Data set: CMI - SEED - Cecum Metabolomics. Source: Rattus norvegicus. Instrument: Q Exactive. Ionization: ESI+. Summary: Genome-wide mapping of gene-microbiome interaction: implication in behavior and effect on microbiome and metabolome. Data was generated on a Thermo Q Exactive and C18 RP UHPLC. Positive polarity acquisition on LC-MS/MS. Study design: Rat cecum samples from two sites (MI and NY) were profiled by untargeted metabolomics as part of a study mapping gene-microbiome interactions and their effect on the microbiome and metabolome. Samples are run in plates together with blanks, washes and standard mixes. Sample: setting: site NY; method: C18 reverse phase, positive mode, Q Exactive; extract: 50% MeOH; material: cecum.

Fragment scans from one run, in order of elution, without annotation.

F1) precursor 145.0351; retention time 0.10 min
122.0191:999 121.9660:117 84.9597:112 97.0076:94

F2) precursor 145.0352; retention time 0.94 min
122.0191:999 118.0651:232 84.9597:121 121.9659:73 97.0074:66

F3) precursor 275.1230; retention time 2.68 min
275.1228:999 62.9821:195 258.2057:154 263.9356:47 96.8579:42 131.8449:41 196.9315:41 78.0707:41 76.9707:37

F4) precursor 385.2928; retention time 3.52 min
385.2920:999 291.1075:84 176.2047:82 379.1053:79 120.9142:74

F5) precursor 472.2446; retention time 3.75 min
180.1018:999 303.1698:237 347.1600:208 181.1048:45

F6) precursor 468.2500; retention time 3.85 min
344.1730:999 343.1667:332 285.1595:243 468.2454:160 164.0710:84 345.1778:57 183.8073:42

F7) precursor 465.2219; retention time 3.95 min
465.2219:999 447.2085:103 137.9875:15 53.0422:11

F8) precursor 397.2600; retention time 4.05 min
397.2561:999 95.0855:89 107.0856:84 379.3001:74 81.0699:71 161.1322:70 147.1171:59 109.1017:56

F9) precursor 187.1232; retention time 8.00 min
187.1231:999 88.0216:283 122.9646:271 145.0454:50 123.9650:47 83.0855:43 57.0707:37

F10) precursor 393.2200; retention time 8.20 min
329.1764:999 347.1903:238 309.1511:194 311.1675:159 307.1361:159 327.1593:129 330.1810:83 329.2102:55 284.2473:42

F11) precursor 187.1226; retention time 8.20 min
187.1230:999 88.0213:223 122.9643:157 83.0854:56

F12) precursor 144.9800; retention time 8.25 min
121.9660:999 62.9294:200 103.9554:131

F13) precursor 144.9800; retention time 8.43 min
121.9660:999 62.9294:196 103.9555:133

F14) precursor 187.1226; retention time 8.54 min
187.1226:999 88.0216:147 122.9642:124 83.0854:38 125.0527:21 99.0958:19 81.8716:18 87.9697:18

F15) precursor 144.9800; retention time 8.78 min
121.9660:999 62.9294:193 103.9554:146

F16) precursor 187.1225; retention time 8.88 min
187.1227:999 88.0216:156 122.9643:118 83.0854:23 145.9802:20

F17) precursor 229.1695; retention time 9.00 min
229.1697:999 86.0256:34

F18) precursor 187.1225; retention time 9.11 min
187.1225:999 88.0217:130 122.9643:119 83.0852:24 154.9538:16 126.9366:13 50.8947:12 50.9391:11

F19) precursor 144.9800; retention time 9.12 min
121.9660:999 62.9294:190 103.9555:129

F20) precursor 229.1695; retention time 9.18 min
229.1696:999 196.2181:39

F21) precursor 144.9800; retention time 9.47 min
121.9660:999 62.9294:196 103.9555:131

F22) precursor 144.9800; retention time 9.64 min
121.9660:999 62.9294:217 103.9555:158 120.9649:62

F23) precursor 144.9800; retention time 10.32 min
121.9661:999 62.9294:176 103.9553:119

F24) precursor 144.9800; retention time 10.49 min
121.9660:999 62.9294:196 103.9555:110 144.9820:48

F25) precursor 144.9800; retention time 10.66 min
121.9660:999 62.9294:170 103.9555:129 144.9819:41

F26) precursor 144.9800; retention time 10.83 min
121.9660:999 62.9294:202 103.9555:114 144.9820:45

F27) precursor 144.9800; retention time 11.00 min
121.9660:999 62.9294:191 103.9554:110

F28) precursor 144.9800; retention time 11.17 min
121.9660:999 62.9294:191 103.9554:119

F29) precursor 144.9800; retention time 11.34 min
121.9660:999 62.9294:205 103.9555:152

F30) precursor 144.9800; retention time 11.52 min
121.9660:999 62.9294:199 103.9554:137

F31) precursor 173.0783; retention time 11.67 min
173.0786:999 90.9763:38
